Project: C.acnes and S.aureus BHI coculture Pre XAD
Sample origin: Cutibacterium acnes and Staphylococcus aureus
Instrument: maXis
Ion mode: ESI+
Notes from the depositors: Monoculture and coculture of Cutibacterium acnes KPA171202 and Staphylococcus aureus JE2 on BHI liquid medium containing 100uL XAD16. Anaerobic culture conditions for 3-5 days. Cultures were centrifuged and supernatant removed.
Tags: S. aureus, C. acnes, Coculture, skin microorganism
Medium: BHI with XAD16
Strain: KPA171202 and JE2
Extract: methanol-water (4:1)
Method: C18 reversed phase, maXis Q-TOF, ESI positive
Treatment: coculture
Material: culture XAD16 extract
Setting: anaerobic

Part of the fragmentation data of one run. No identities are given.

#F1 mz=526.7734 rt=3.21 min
<peaks>
430.2272 135
361.1979 174
341.2189 239
251.1495 228
244.1309 239
226.1152 164
224.1589 132
223.1582 298
204.1055 121
203.1014 999
</peaks>

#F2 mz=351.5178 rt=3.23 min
<peaks>
251.1487 468
240.1349 219
223.1553 999
203.1061 234
195.1140 303
187.1082 312
178.1332 342
129.1021 236
120.0782 246
110.0716 851
</peaks>

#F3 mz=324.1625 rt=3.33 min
<peaks>
273.1376 148
272.1348 999
271.1496 79
255.1075 52
231.1234 46
229.1552 69
213.0881 68
200.1501 93
183.1483 62
183.1299 46
</peaks>

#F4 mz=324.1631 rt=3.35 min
<peaks>
273.1390 130
272.1353 999
271.1514 57
255.1086 63
229.1539 106
213.0856 85
200.1501 72
183.1490 64
183.1228 43
112.0873 53
</peaks>

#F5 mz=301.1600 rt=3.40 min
<peaks>
287.1523 89
272.1351 67
245.1287 999
244.1319 60
217.1328 262
200.1066 69
175.0863 44
129.1028 85
113.0701 64
110.0718 46
</peaks>

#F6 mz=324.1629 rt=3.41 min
<peaks>
273.1383 140
272.1359 999
271.1508 65
255.1093 67
229.1539 88
213.0867 99
210.0901 59
200.1505 112
183.1488 89
178.0894 66
</peaks>

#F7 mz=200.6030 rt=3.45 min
<peaks>
170.0576 69
162.1028 159
156.0802 34
153.9570 36
146.9634 34
121.0835 112
120.0814 938
111.0752 69
110.0717 999
103.0555 193
</peaks>

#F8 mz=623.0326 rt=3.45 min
<peaks>
623.0312 999
558.0159 318
541.0079 117
540.0052 945
477.9903 317
475.9934 186
455.9861 175
415.9718 125
413.9767 137
393.9721 196
</peaks>

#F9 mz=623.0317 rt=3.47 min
<peaks>
623.0319 999
558.0160 298
541.0090 118
540.0067 996
477.9890 390
475.9936 198
455.9881 178
415.9714 144
413.9765 133
393.9707 230
</peaks>

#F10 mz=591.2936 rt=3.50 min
<peaks>
591.2926 201
361.1964 186
333.1472 202
332.1443 999
251.1498 271
235.0916 372
223.1547 495
185.0919 307
157.0971 111
110.0723 192
</peaks>

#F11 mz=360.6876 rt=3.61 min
<peaks>
337.1492 174
289.1570 164
251.1497 226
235.1186 177
226.1180 279
176.1183 333
156.0768 156
129.1022 785
116.0706 588
110.0717 999
</peaks>

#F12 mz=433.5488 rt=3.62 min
<peaks>
413.1617 413
388.6706 370
388.1698 999
374.1714 257
332.6540 351
314.1714 238
310.1436 408
285.1023 392
221.1041 281
217.1189 696
</peaks>

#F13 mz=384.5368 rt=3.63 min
<peaks>
363.1768 601
315.1527 303
296.1599 243
266.1242 999
259.1352 549
235.1189 370
217.1177 409
183.1484 253
155.0927 400
110.0714 652
</peaks>

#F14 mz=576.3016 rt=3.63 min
<peaks>
576.3005 88
573.3138 131
500.2352 98
419.7196 99
363.1774 243
315.1715 156
314.1710 999
266.1247 237
235.1187 144
217.1180 462
</peaks>

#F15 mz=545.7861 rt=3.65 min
<peaks>
545.7841 152
373.1710 241
366.6930 184
311.1811 78
260.1237 614
242.1132 222
204.1052 103
203.1024 999
155.0814 339
127.0867 212
</peaks>

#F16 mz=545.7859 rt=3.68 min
<peaks>
374.1750 75
373.1706 336
366.6913 77
260.1238 520
242.1138 222
204.1055 96
203.1026 999
171.0768 105
155.0821 345
127.0866 197
</peaks>

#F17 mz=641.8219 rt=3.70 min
<peaks>
641.8224 174
573.3142 82
485.2395 98
397.1654 143
380.1716 158
363.1774 100
315.1737 155
314.1708 999
269.1068 173
217.1181 341
</peaks>

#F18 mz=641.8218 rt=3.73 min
<peaks>
641.8215 130
573.3135 82
485.2398 87
397.1659 150
380.1712 136
363.1776 100
315.1738 164
314.1709 999
269.1069 169
217.1184 341
</peaks>

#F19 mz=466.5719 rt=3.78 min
<peaks>
363.1779 702
296.1595 489
278.1496 509
266.1254 939
260.1252 364
235.1184 719
183.1495 349
166.0538 999
155.0913 475
110.0715 755
</peaks>

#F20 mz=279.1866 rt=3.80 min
<peaks>
263.1758 82
256.1658 287
230.1501 464
228.1707 82
212.1397 164
210.1602 169
197.1645 78
183.1492 89
129.1022 999
116.0708 518
</peaks>

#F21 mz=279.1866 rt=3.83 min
<peaks>
270.1821 80
256.1658 287
230.1496 433
228.1703 81
212.1399 157
210.1602 141
183.1492 82
170.0605 115
129.1024 999
116.0709 501
</peaks>

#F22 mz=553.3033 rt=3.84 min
<peaks>
553.3038 742
497.2632 498
496.7621 999
412.2288 191
411.7270 480
353.2173 364
314.1711 281
183.1489 481
171.0760 486
155.0816 331
</peaks>

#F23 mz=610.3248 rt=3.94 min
<peaks>
555.2890 473
497.2642 659
496.7614 999
438.2345 235
411.7267 364
381.2128 254
353.2184 403
183.1489 409
171.0765 500
155.0817 236
</peaks>

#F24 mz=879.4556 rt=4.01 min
<peaks>
879.4553 973
721.3868 157
693.3547 79
523.2861 107
512.2534 126
511.2502 525
455.2318 215
454.2286 999
357.1760 131
155.0811 72
</peaks>

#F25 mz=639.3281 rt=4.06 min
<peaks>
613.3147 133
612.3099 460
555.2871 204
497.7650 175
497.2635 567
496.7622 999
411.7268 232
353.2174 160
314.1710 259
183.1492 130
</peaks>

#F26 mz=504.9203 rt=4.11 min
<peaks>
485.2382 423
397.1647 710
380.1713 751
363.1775 609
296.1600 512
278.1496 999
269.1068 851
235.1182 554
150.0583 779
133.0316 334
</peaks>

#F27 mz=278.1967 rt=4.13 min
<peaks>
256.1648 268
254.1498 92
231.1127 58
230.1571 126
229.1544 999
228.1698 292
210.1598 175
183.1490 134
129.1022 653
120.0807 90
</peaks>

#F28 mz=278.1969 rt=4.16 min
<peaks>
256.1642 296
254.1506 128
230.1575 151
229.1546 999
228.1707 355
210.1599 215
183.1492 151
130.1050 78
129.1023 839
120.0810 128
</peaks>

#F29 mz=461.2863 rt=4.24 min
<peaks>
330.1926 74
252.1517 86
251.1501 566
224.1579 119
223.1551 999
211.1440 64
206.1286 93
183.1492 110
178.1335 308
110.0715 589
</peaks>

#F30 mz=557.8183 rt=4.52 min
<peaks>
426.7522 310
365.2180 567
337.2231 678
263.1389 232
245.1282 480
244.1658 600
235.1437 943
217.1335 992
183.1490 246
136.0757 999
</peaks>

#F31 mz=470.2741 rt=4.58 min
<peaks>
467.2720 85
410.2516 135
342.7048 39
342.2030 107
254.1524 40
230.1580 114
229.1544 999
183.1496 51
155.0818 145
127.0867 71
</peaks>

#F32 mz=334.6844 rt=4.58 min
<peaks>
309.1465 121
229.1549 495
212.1029 517
202.1257 100
201.1230 999
195.0772 135
184.1077 232
167.0815 249
156.1017 207
141.1017 124
</peaks>

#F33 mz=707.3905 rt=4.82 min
<peaks>
601.3368 242
600.8343 311
543.3024 203
326.2076 179
229.1548 269
214.1179 344
211.1438 195
186.1234 999
183.1495 134
116.0706 214
</peaks>

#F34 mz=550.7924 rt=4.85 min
<peaks>
365.2177 248
337.2225 338
245.1281 104
235.1437 165
231.1162 107
230.1131 999
217.1334 120
213.0867 133
183.1489 119
136.0756 132
</peaks>

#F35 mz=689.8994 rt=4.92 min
<peaks>
687.3717 104
686.3688 188
440.2513 115
393.2487 89
280.1652 96
230.1573 132
230.1131 73
229.1543 999
217.0817 78
212.1030 89
</peaks>

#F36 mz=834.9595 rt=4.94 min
<peaks>
834.9568 999
730.3778 219
625.3788 221
624.8762 321
422.1730 160
421.1714 685
292.1282 726
229.1541 731
181.0968 176
136.0757 277
</peaks>

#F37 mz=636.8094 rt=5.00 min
<peaks>
535.2232 49
534.2183 180
516.2074 50
440.2493 158
314.1683 113
309.1455 54
230.1575 107
229.1542 999
212.1030 169
167.0814 77
</peaks>

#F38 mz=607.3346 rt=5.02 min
<peaks>
594.3241 75
365.2186 164
337.2239 216
231.1169 106
230.1138 999
213.1598 137
213.0873 118
185.1648 111
183.1491 82
136.0759 74
</peaks>

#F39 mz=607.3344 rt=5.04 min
<peaks>
365.2180 167
337.2228 217
231.1167 100
230.1134 999
217.1331 76
213.1594 111
213.0869 107
185.1644 102
183.1488 99
136.0760 73
</peaks>

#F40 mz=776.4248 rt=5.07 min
<peaks>
726.4191 132
725.4177 322
707.4080 144
626.3488 107
584.3258 105
583.3231 283
331.1605 107
246.1163 128
245.1131 999
230.1136 108
</peaks>

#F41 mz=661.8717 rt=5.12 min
<peaks>
584.3272 68
583.3247 161
496.3133 156
455.2663 73
397.2446 145
342.1820 66
298.1762 70
246.1164 110
245.1139 999
229.1547 88
</peaks>

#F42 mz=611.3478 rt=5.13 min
<peaks>
584.3268 65
583.3229 166
455.2650 113
395.2647 97
342.1815 114
296.1964 198
246.1168 119
245.1133 999
197.1281 160
169.1333 76
</peaks>

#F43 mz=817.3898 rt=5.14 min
<peaks>
817.3906 138
808.4891 148
728.2206 258
727.2169 999
656.3261 119
630.2454 158
629.2413 501
587.3165 137
259.0925 121
244.1286 765
</peaks>

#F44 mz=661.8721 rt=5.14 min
<peaks>
583.3248 148
496.3131 142
397.2454 87
383.2301 104
342.1803 79
246.1173 121
245.1128 999
244.1294 98
230.1144 82
229.1547 173
</peaks>

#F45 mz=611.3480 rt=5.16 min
<peaks>
583.3221 264
455.2653 149
344.1811 174
342.1809 139
296.1960 177
246.1157 112
245.1130 999
227.1022 125
199.1437 185
197.1284 141
</peaks>

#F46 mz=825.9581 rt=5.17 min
<peaks>
726.4220 281
725.4191 709
708.4084 129
707.4082 259
626.3510 181
583.3250 322
345.1845 192
344.1818 999
331.1611 128
227.1027 206
</peaks>

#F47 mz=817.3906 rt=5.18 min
<peaks>
817.3958 170
728.2214 213
727.2182 733
629.2443 413
360.1929 195
244.1297 999
230.1146 215
229.1549 252
215.1399 130
183.1509 123
</peaks>

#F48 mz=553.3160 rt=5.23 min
<peaks>
537.3021 93
409.2431 110
391.2333 102
308.1963 164
254.1503 152
245.1282 93
229.1552 124
226.1548 327
216.1421 115
215.1387 999
</peaks>

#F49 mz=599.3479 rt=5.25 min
<peaks>
474.2791 297
473.2748 999
376.2218 240
342.1810 125
331.1604 144
296.1960 233
245.1293 149
230.1138 307
217.1342 148
197.1292 206
</peaks>

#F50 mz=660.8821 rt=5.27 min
<peaks>
583.3226 298
455.2640 142
395.2641 150
345.1848 182
344.1806 999
296.1967 313
229.1182 138
227.1023 458
199.1071 173
197.1283 212
</peaks>

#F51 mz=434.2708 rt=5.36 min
<peaks>
396.2677 248
395.2642 999
393.2474 256
367.2690 164
297.2006 204
296.1966 998
294.1815 122
197.1279 710
169.1339 273
120.0807 132
</peaks>

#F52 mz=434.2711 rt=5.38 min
<peaks>
396.2698 253
395.2644 999
393.2479 246
367.2715 219
297.1989 160
296.1967 997
197.1279 736
188.0707 136
169.1333 334
120.0807 202
</peaks>

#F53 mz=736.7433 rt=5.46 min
<peaks>
638.3498 179
583.3220 273
474.7458 207
345.1821 134
344.1806 669
342.1809 140
228.1346 410
227.1030 264
213.1227 171
200.1387 999
</peaks>

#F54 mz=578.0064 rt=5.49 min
<peaks>
474.2781 226
473.2750 773
376.2224 190
342.1805 147
326.2068 304
279.1700 130
245.1250 134
228.1339 204
200.1391 999
155.1181 130
</peaks>

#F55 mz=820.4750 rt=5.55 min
<peaks>
820.4747 236
763.9332 178
607.3096 270
550.2864 284
474.2788 336
473.2748 999
437.2027 395
385.2440 224
215.1388 318
211.1442 276
</peaks>

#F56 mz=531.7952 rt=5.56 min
<peaks>
409.2417 109
308.1968 118
275.1770 185
272.1593 91
229.1548 565
216.1433 106
215.1385 999
197.1293 110
183.1122 174
169.1329 130
</peaks>

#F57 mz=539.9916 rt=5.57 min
<peaks>
473.2747 999
395.2636 320
376.2232 361
296.1963 354
229.1538 344
211.1425 607
197.1274 419
183.1494 495
169.1328 342
120.0821 424
</peaks>

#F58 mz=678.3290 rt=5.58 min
<peaks>
647.3031 141
534.2196 241
516.2069 78
440.2491 229
270.1093 91
230.1573 117
229.1545 999
212.1028 177
199.0711 200
167.0821 76
</peaks>

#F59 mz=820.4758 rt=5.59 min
<peaks>
820.4740 205
764.4338 134
763.9302 139
474.2791 311
473.2755 999
437.2015 95
360.1925 273
215.1390 100
211.1437 265
183.1485 207
</peaks>

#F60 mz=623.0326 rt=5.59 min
<peaks>
623.0316 999
558.0167 340
541.0060 123
540.0056 996
477.9882 351
475.9937 203
455.9867 199
415.9713 137
413.9781 135
393.9708 194
</peaks>

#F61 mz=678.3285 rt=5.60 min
<peaks>
647.3030 127
534.2200 234
440.2491 229
270.1093 87
244.1295 143
230.1582 123
229.1547 999
212.1035 178
199.0710 214
185.0926 83
</peaks>

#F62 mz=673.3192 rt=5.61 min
<peaks>
474.2796 36
473.2753 142
268.1356 44
267.1336 273
245.1309 126
244.1292 999
229.1557 61
227.1030 74
226.1186 42
147.0763 184
</peaks>

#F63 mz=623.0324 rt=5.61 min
<peaks>
623.0319 999
558.0168 306
541.0076 111
540.0057 939
477.9876 352
475.9940 191
455.9868 184
415.9723 112
413.9776 128
393.9707 169
</peaks>

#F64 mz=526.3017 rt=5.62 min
<peaks>
526.3022 311
413.2187 419
395.2291 894
312.1707 517
245.1140 432
229.1548 999
227.1545 424
215.1388 632
187.1071 327
171.0921 471
</peaks>

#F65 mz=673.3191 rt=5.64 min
<peaks>
473.2753 264
376.2217 82
341.1812 75
267.1344 309
245.1296 153
244.1301 999
229.1549 129
227.1021 98
197.1285 58
147.0764 135
</peaks>

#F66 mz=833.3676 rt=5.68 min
<peaks>
574.2493 89
412.1895 93
411.1870 476
383.1906 166
340.1500 319
261.1262 114
260.1237 999
229.1544 86
185.0907 101
136.0753 98
</peaks>

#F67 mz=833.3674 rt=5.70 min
<peaks>
411.1890 447
383.1950 156
360.1935 116
340.1504 308
326.2068 91
261.1277 136
260.1247 999
229.1538 101
185.0929 107
136.0757 89
</peaks>

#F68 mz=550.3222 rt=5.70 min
<peaks>
342.1801 136
245.1162 227
230.1586 146
229.1544 999
226.1181 117
217.1335 93
209.0925 81
183.1483 166
181.0960 87
144.1021 155
</peaks>

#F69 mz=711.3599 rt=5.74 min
<peaks>
698.3866 167
673.3358 204
599.3177 110
429.2165 183
428.2129 999
391.2325 94
331.1615 235
323.1696 178
278.1500 98
212.1399 87
</peaks>

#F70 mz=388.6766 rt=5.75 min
<peaks>
341.1525 88
340.1507 435
229.1191 72
225.1235 470
204.1062 82
203.1028 999
198.1328 101
197.1285 915
185.0913 111
136.0759 725
</peaks>

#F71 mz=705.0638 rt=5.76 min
<peaks>
702.3783 133
583.3210 240
455.2643 106
342.1802 180
254.1497 186
246.1173 133
245.1135 999
244.1301 216
229.1537 135
226.1538 253
</peaks>

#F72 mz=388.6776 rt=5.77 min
<peaks>
341.1541 74
340.1503 498
225.1227 431
204.1051 71
203.1027 999
198.1311 73
197.1283 862
185.0930 87
159.0762 68
136.0753 595
</peaks>

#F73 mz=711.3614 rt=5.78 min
<peaks>
698.3881 155
673.3346 221
599.3173 121
429.2154 232
428.2132 999
391.2336 105
331.1599 269
323.1705 185
226.1196 101
212.1390 101
</peaks>

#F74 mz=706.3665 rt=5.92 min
<peaks>
609.3358 149
594.3237 189
574.2839 108
412.2262 103
411.2235 394
383.2284 226
365.2184 224
337.2228 219
312.1568 120
230.1132 999
</peaks>

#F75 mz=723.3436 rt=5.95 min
<peaks>
720.3576 68
534.2197 220
441.2515 78
440.2503 333
439.2918 125
360.1402 140
289.1032 156
230.1568 141
229.1547 999
212.1029 223
</peaks>

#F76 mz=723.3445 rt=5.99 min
<peaks>
534.2208 161
441.2543 75
440.2493 376
439.2921 67
360.1397 159
289.1028 152
244.1277 68
230.1600 112
229.1553 999
212.1031 250
</peaks>

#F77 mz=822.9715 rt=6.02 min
<peaks>
638.3536 55
459.2579 43
362.2046 32
361.1954 196
360.1909 999
344.1789 28
263.1396 132
254.1488 57
244.1275 28
226.1549 45
</peaks>

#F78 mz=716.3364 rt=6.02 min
<peaks>
474.2807 203
473.2766 497
440.2512 158
346.1241 123
275.0860 140
266.1500 108
244.1316 117
230.1564 110
230.1122 222
229.1546 999
</peaks>

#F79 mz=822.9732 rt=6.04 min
<peaks>
638.3443 45
459.2558 42
361.1947 206
360.1915 999
263.1397 129
254.1509 58
245.1109 38
244.1302 44
229.1519 42
226.1557 43
</peaks>

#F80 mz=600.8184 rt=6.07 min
<peaks>
411.2241 376
383.2282 999
286.1764 290
275.1122 468
247.1181 661
245.1275 254
229.1547 773
217.1330 283
211.1439 417
183.1496 397
</peaks>

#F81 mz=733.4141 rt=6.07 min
<peaks>
638.3521 187
584.3249 196
583.3234 512
455.2641 195
344.1805 999
240.1344 260
229.1543 354
227.1053 304
212.1401 653
199.1103 197
</peaks>

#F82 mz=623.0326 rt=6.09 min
<peaks>
623.0314 999
558.0166 306
541.0079 123
540.0055 931
477.9884 337
475.9926 197
455.9878 192
415.9732 129
413.9772 148
393.9704 203
</peaks>

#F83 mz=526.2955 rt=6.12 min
<peaks>
472.2905 123
455.2630 265
427.2696 137
343.1834 102
342.1802 406
246.1192 120
245.1134 999
225.1585 135
197.1643 286
120.0811 125
</peaks>

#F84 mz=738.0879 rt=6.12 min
<peaks>
584.3243 249
583.3217 623
455.2657 254
344.1806 999
342.1809 195
254.1501 365
229.1559 236
227.1026 388
226.1554 506
199.1077 190
</peaks>

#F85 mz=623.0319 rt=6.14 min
<peaks>
623.0316 999
558.0157 348
541.0084 133
540.0058 992
477.9887 386
475.9940 217
455.9857 174
415.9720 149
413.9771 159
393.9700 206
</peaks>

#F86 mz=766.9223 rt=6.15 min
<peaks>
607.3448 394
584.3253 259
583.3224 684
509.2788 290
508.2758 999
480.2819 246
409.2082 874
381.2133 331
344.1812 981
227.1022 286
</peaks>

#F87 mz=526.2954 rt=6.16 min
<peaks>
523.2541 188
472.2871 119
455.2646 274
427.2704 135
410.1671 189
342.1830 435
246.1154 149
245.1139 999
225.1574 171
197.1650 297
</peaks>

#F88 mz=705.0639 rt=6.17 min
<peaks>
638.3520 106
584.3271 119
583.3225 260
455.2650 99
342.1807 129
308.1977 68
254.1500 182
246.1170 113
245.1130 999
226.1548 263
</peaks>

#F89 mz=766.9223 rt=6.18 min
<peaks>
607.3477 303
584.3240 248
583.3228 641
509.2798 270
508.2774 929
480.2833 249
409.2089 759
381.2131 251
344.1811 999
227.1023 250
</peaks>

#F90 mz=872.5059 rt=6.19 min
<peaks>
638.3470 58
572.3405 67
475.2790 55
474.2778 257
473.2755 999
376.2231 70
344.1813 137
342.1768 42
229.1561 72
212.1412 46
</peaks>

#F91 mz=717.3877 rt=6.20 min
<peaks>
607.3450 151
584.3265 142
583.3240 419
509.2790 128
508.2755 416
455.2656 131
409.2077 435
381.2116 179
310.1392 120
245.1130 999
</peaks>

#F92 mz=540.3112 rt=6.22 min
<peaks>
508.2769 551
473.2767 999
409.2073 830
395.2634 595
381.2103 477
376.2224 368
310.1391 499
279.1717 335
197.1274 381
169.1328 729
</peaks>

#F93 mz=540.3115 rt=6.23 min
<peaks>
508.2749 604
473.2766 999
409.2066 825
395.2649 673
381.2138 456
310.1388 527
296.1983 476
217.1337 393
197.1292 431
169.1325 741
</peaks>

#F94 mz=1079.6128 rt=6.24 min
<peaks>
608.3431 34
607.3434 62
572.3442 51
509.2789 54
508.2764 178
475.2808 35
474.2795 284
473.2752 999
409.2079 75
245.1150 34
</peaks>

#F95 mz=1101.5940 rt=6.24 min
<peaks>
1101.5934 999
926.4921 68
583.3240 129
474.2762 90
473.2746 138
441.2463 40
344.1793 269
245.1150 85
244.1284 55
227.1047 74
</peaks>

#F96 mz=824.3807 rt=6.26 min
<peaks>
647.3035 157
562.2143 348
534.2186 269
492.1808 176
491.1764 515
473.1696 212
441.2530 124
440.2502 509
229.1543 999
212.1026 217
</peaks>

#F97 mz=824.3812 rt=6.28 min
<peaks>
562.2147 357
534.2186 225
492.1812 138
491.1769 565
473.1647 162
452.1838 144
441.2536 126
440.2526 463
229.1547 999
212.1027 158
</peaks>

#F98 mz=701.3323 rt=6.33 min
<peaks>
534.2211 215
474.2779 763
473.2762 524
440.2518 294
316.1129 209
245.1139 170
245.0758 291
244.1300 165
229.1553 999
212.1024 222
</peaks>

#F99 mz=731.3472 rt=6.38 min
<peaks>
583.3214 618
536.2670 310
440.2495 296
437.2056 341
409.2084 209
376.1340 166
344.1813 183
245.1143 999
229.1543 965
212.1052 205
</peaks>

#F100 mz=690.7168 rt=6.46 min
<peaks>
583.3249 353
534.2178 147
455.2672 146
406.1938 266
245.1137 999
230.1586 166
229.1543 854
227.0651 307
177.1108 207
133.0856 300
</peaks>
